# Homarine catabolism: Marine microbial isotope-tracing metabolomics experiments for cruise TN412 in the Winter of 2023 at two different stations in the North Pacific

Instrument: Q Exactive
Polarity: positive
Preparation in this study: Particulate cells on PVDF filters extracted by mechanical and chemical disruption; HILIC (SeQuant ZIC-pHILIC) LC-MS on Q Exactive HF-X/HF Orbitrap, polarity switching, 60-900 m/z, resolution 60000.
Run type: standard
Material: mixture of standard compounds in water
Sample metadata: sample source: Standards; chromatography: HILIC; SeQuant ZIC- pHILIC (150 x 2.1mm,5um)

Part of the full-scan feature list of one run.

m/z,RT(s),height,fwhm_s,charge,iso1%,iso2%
137.984,1427,2.4e4,13,-,-,-
71.030,1429,7.5e4,35,-,-,-
473.902,1429,3.0e4,58,-,-,-
171.138,1429,2.7e4,37,-,-,-
149.117,1429,2.6e4,12,-,-,-
206.934,1430,6.8e4,60,-,-,-
116.953,1430,5.2e4,73,-,-,-
116.017,1430,3.0e4,17,-,-,-
98.978,1431,4.9e4,6,-,-,-
175.990,1431,3.0e4,96,-,-,-
215.972,1431,2.6e4,6,-,-,-
128.118,1432,3.5e4,8,-,-,-
392.288,1432,2.9e4,28,-,-,-
223.096,1432,2.5e4,13,-,-,-
127.076,1433,3.4e4,21,-,-,-
201.021,1433,3.3e4,40,-,-,-
345.942,1433,3.1e4,75,-,-,-
171.102,1433,2.9e4,35,-,-,-
213.077,1433,2.6e4,6,-,-,-
122.060,1433,2.5e4,107,-,-,-
174.979,1435,2.9e4,11,-,-,-
94.546,1436,1.0e5,14,-,-,-
100.087,1436,6.1e4,7,-,-,-
71.061,1436,2.9e4,17,-,-,-
98.978,1436,4.2e4,13,-,-,-
144.052,1437,2.6e4,16,-,-,-
134.964,1439,6.5e4,66,-,-,-
305.962,1439,3.1e4,73,-,-,-
132.066,1439,2.5e4,16,-,-,-
270.012,1440,4.5e4,41,-,-,-
178.023,1440,3.8e4,32,-,-,-
247.983,1440,3.4e4,14,-,-,-
83.039,1441,6.4e4,4,-,-,-
133.967,1441,5.7e4,43,-,-,-
203.993,1441,3.3e4,58,-,-,-
120.056,1441,2.6e4,15,-,-,-
61.048,1442,7.1e4,39,-,-,-
126.066,1442,7.1e4,111,-,-,-
208.967,1442,6.8e4,67,-,-,-
112.062,1442,5.6e4,29,-,-,-
177.026,1442,3.5e4,24,-,-,-
496.918,1442,2.6e4,12,-,-,-
130.933,1443,2.0e5,117,-,-,-
176.026,1443,1.0e5,82,-,-,-
120.024,1443,9.7e4,53,-,-,-
148.944,1443,3.2e4,11,-,-,-
98.991,1443,3.0e4,10,-,-,-
105.070,1443,2.7e4,20,-,-,-
96.081,1445,2.6e4,68,-,-,-
143.082,1445,2.5e4,16,-,-,-
86.097,1445,2.4e4,6,-,-,-
94.546,1446,9.6e4,15,-,-,-
117.066,1446,8.4e4,32,-,-,-
88.024,1446,7.6e4,8,-,-,-
113.108,1446,2.9e4,67,-,-,-
152.128,1446,2.8e4,55,-,-,-
163.075,1446,2.6e4,21,-,-,-
159.027,1446,2.5e4,47,-,-,-
99.988,1446,2.5e4,15,-,-,-
102.055,1447,5.6e4,53,-,-,-
149.060,1447,3.4e4,32,-,-,-
232.114,1447,3.1e4,26,-,-,-
83.540,1447,2.6e4,13,-,-,-
71.050,1447,3.2e4,50,-,-,-
157.086,1447,2.8e4,30,-,-,-
234.134,1447,2.4e4,17,-,-,-
154.098,1448,2.7e4,23,-,-,-
213.077,1448,2.7e4,15,-,-,-
118.986,1449,5.4e4,13,-,-,-
142.004,1449,5.3e4,27,-,-,-
80.980,1449,5.1e4,7,-,-,-
102.029,1450,3.7e4,22,-,-,-
392.288,1450,2.9e4,22,-,-,-
202.005,1451,3.7e4,97,-,-,-
110.009,1451,2.9e4,25,-,-,-
73.533,1452,6.1e4,27,-,-,-
289.984,1452,4.1e4,52,-,-,-
172.116,1452,3.1e4,10,-,-,-
97.008,1452,2.8e4,51,-,-,-
112.076,1452,2.6e4,23,-,-,-
149.082,1452,2.5e4,25,-,-,-
153.010,1453,4.0e4,31,-,-,-
127.075,1453,3.8e4,8,-,-,-
252.931,1453,3.3e4,28,-,-,-
131.082,1453,3.3e4,31,-,-,-
214.936,1453,3.2e4,35,-,-,-
83.038,1454,1.3e5,6,-,-,-
88.024,1454,6.0e4,6,-,-,-
230.949,1455,3.1e4,55,-,-,-
90.526,1456,1.6e5,104,-,-,-
94.546,1456,7.8e4,11,-,-,-
105.066,1456,2.6e4,8,-,-,-
128.082,1457,5.2e4,25,-,-,-
75.064,1457,3.6e4,18,-,-,-
139.076,1457,2.7e4,23,-,-,-
127.017,1457,2.6e4,26,-,-,-
179.093,1457,2.5e4,9,-,-,-
86.061,1458,1.9e5,77,-,-,-
98.991,1458,6.4e4,4,-,-,-
80.980,1458,8.3e4,9,-,-,-
127.112,1458,4.7e4,70,-,-,-
113.964,1458,2.6e4,6,-,-,-
69.071,1458,2.5e4,12,-,-,-
105.045,1459,7.6e4,35,-,-,-
74.976,1459,2.7e4,38,-,-,-
125.986,1459,2.6e4,34,-,-,-
103.026,1459,2.5e4,16,-,-,-
138.066,1460,6.3e4,65,-,-,-
88.024,1460,5.9e4,5,-,-,-
89.035,1460,2.8e4,55,-,-,-
270.012,1460,2.8e4,5,-,-,-
98.991,1461,8.2e4,4,-,-,-
98.978,1461,3.1e4,27,-,-,-
83.038,1462,1.2e5,12,-,-,-
221.024,1462,3.2e4,17,-,-,-
214.255,1462,2.4e4,17,-,-,-
140.004,1463,1.6e5,16,-,-,-
230.085,1463,2.6e4,49,-,-,-
127.076,1464,3.4e4,13,-,-,-
261.946,1464,2.6e4,27,-,-,-
132.066,1464,2.4e4,10,-,-,-
234.918,1465,2.5e4,18,-,-,-
137.984,1466,9.5e4,17,-,-,-
267.977,1466,4.4e4,53,-,-,-
216.969,1466,3.0e4,41,-,-,-
98.991,1467,9.1e4,9,-,-,-
80.980,1468,1.2e5,12,-,-,-
137.984,1469,7.4e4,16,-,-,-
94.546,1469,7.4e4,14,-,-,-
286.925,1469,3.6e4,26,-,-,-
199.181,1469,2.5e4,17,-,-,-
93.022,1469,1.9e5,67,-,-,-
92.043,1469,3.9e4,39,-,-,-
99.988,1470,2.8e4,29,-,-,-
83.039,1471,5.8e4,17,-,-,-
105.066,1471,2.6e4,13,-,-,-
225.985,1471,2.5e4,45,-,-,-
62.044,1473,2.4e4,12,-,-,-
98.991,1474,9.9e4,21,-,-,-
88.024,1474,6.6e4,14,-,-,-
261.973,1474,2.5e4,7,-,-,-
76.040,1475,1.7e5,54,-,-,-
83.038,1476,1.2e5,17,-,-,-
127.075,1476,3.6e4,9,-,-,-
79.022,1476,2.8e4,15,-,-,-
225.207,1476,2.7e4,5,-,-,-
133.061,1476,2.6e4,12,-,-,-
111.056,1479,1.0e5,146,-,-,-
149.082,1479,2.5e4,5,-,-,-
93.022,1480,2.1e5,18,-,-,-
140.004,1480,1.6e5,6,-,-,-
126.103,1480,1.4e5,24,-,-,-
111.092,1480,9.3e4,28,-,-,-
94.546,1480,8.1e4,10,-,-,-
137.082,1480,8.0e4,49,-,-,-
70.013,1480,3.2e4,19,-,-,-
92.542,1480,3.5e4,8,-,-,-
172.116,1480,2.8e4,38,-,-,-
106.087,1481,2.9e4,22,-,-,-
185.117,1481,2.4e4,13,-,-,-
143.082,1482,3.2e4,36,-,-,-
98.978,1482,2.8e4,6,-,-,-
90.056,1483,6.7e4,50,-,-,-
161.041,1483,2.7e4,24,-,-,-
118.123,1483,2.6e4,27,-,-,-
105.070,1484,2.5e4,10,-,-,-
116.989,1485,1.1e5,19,-,-,-
118.050,1485,2.7e4,11,-,-,-
141.114,1485,2.7e4,8,-,-,-
74.976,1485,2.6e4,19,-,-,-
234.116,1485,2.6e4,8,-,-,-
223.953,1485,2.4e4,33,-,-,-
155.070,1486,2.6e4,5,-,-,-
144.052,1486,2.5e4,17,-,-,-
206.934,1486,2.4e4,17,-,-,-
103.051,1487,8.7e4,97,-,-,-
94.546,1487,8.4e4,8,-,-,-
241.155,1487,3.1e4,31,-,-,-
208.967,1487,3.1e4,24,-,-,-
128.082,1488,7.3e4,30,-,-,-
116.082,1488,6.6e4,14,-,-,-
215.972,1488,3.8e4,53,-,-,-
110.060,1488,3.3e4,21,-,-,-
214.936,1488,3.2e4,13,-,-,-
296.046,1488,3.1e4,49,-,-,-
156.946,1489,3.1e4,48,-,-,-
87.092,1490,1.4e5,23,-,-,-
62.061,1490,1.3e5,35,-,-,-
122.072,1490,1.1e5,78,-,-,-
128.118,1490,6.0e4,24,-,-,-
127.087,1491,4.3e4,92,-,-,-
98.978,1492,2.4e4,7,-,-,-
126.103,1494,1.2e5,8,-,-,-
142.061,1495,5.7e4,6,-,-,-
